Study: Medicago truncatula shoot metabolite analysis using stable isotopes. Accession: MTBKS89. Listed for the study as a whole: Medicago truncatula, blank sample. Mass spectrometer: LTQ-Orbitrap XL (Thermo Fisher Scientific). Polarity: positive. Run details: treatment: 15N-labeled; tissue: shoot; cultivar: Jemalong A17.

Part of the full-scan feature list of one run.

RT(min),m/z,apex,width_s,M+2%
20.26,508.240,1.1e6,10,-
20.33,335.134,1.3e6,8,-
20.47,395.192,1.6e6,10,1
20.50,281.160,5.6e6,10,1
20.50,303.142,3.8e6,10,1
20.50,298.186,3.2e6,10,-
20.50,326.218,2.4e6,10,1
20.54,119.107,2.6e6,8,-
20.67,345.145,1.6e6,10,54
20.67,346.142,9.5e5,10,19
20.81,145.123,9.0e5,6,-
20.84,352.233,2.2e6,10,-
20.84,307.176,2.0e6,10,-
20.84,329.158,9.9e5,10,-
20.90,340.161,6.5e6,9,2
20.90,345.116,2.9e6,9,2
20.90,201.557,1.3e6,11,-
20.90,662.288,1.3e6,7,-
20.90,342.108,9.6e5,9,-
20.99,681.278,3.7e6,8,24
20.99,685.265,8.5e5,8,8
21.10,352.233,1.6e6,11,-
21.10,307.176,1.4e6,11,-
21.10,445.135,8.7e5,9,-
21.22,473.203,2.3e6,9,3
21.31,332.153,3.2e6,7,4
21.31,385.186,1.5e6,9,-
21.33,806.365,1.4e6,6,9
21.33,384.187,9.4e5,8,-
21.36,492.245,2.5e7,9,3
21.36,209.154,1.9e7,9,1
21.36,966.456,1.0e7,9,16
21.36,497.200,8.5e6,12,3
21.36,475.219,5.2e6,9,3
21.36,971.412,3.7e6,9,14
21.36,520.276,2.7e6,9,3
21.36,257.086,2.6e6,12,-
21.36,457.208,2.4e6,9,3
21.36,494.192,1.9e6,9,-
21.36,731.298,1.1e6,9,-
21.51,352.161,1.5e6,9,-
21.57,393.176,6.1e6,10,1
21.57,249.061,1.4e6,10,-
21.57,375.166,1.2e6,10,-
21.57,410.203,9.8e5,10,-
21.61,415.158,1.8e6,10,-
21.67,252.087,4.5e6,17,1
21.70,473.203,1.4e6,12,-
21.74,360.129,1.5e6,8,-
21.77,624.287,1.5e6,8,4
21.83,253.084,4.5e6,10,1
21.87,221.118,1.2e6,8,-
21.87,418.208,1.1e6,10,-
21.87,383.171,1.0e6,8,-
21.90,370.244,1.4e6,8,-
21.90,347.168,1.1e6,8,-
21.96,323.139,1.5e6,8,-
21.96,321.145,1.4e6,10,14
21.96,322.142,1.1e6,8,23
21.99,295.093,8.9e5,10,34
22.06,431.098,4.3e6,10,2
22.20,616.282,1.3e6,11,4
22.27,525.232,1.2e6,10,-
22.31,503.249,7.5e6,10,4
22.37,431.098,3.8e6,10,2
22.44,395.192,6.3e6,12,2
22.44,417.174,1.5e6,12,2
22.44,377.181,1.5e6,12,-
22.47,412.218,2.6e6,10,2
22.47,323.139,8.9e5,10,-
22.50,367.160,2.6e6,10,1
22.50,384.187,2.5e6,10,-
22.50,374.145,1.4e6,8,-
22.50,249.061,1.3e6,10,-
22.50,389.142,1.1e6,10,-
22.57,623.125,4.2e6,11,7
22.57,530.245,9.4e5,8,-
22.75,505.265,5.0e6,11,4
22.78,393.176,2.7e6,9,-
22.78,410.203,1.3e6,9,-
22.78,145.122,9.0e5,9,-
22.89,253.084,1.4e6,9,-
22.89,252.087,1.1e6,9,16
22.97,384.187,3.0e7,10,2
22.97,367.161,1.5e7,8,2
22.97,389.143,1.1e7,10,1
22.97,349.150,8.7e6,8,1
22.97,733.314,8.4e6,7,8
22.97,750.341,6.7e6,7,8
22.97,231.050,5.9e6,8,1
22.97,412.219,4.6e6,10,2
22.97,331.139,2.8e6,8,1
22.97,386.134,1.9e6,8,-
22.97,755.296,1.9e6,7,7
22.97,203.057,1.9e6,10,-
22.97,569.211,9.9e5,7,-
22.97,127.039,9.5e5,10,-
22.97,249.061,9.1e5,10,-
23.03,145.123,1.3e6,7,-
23.03,776.357,9.8e5,10,7
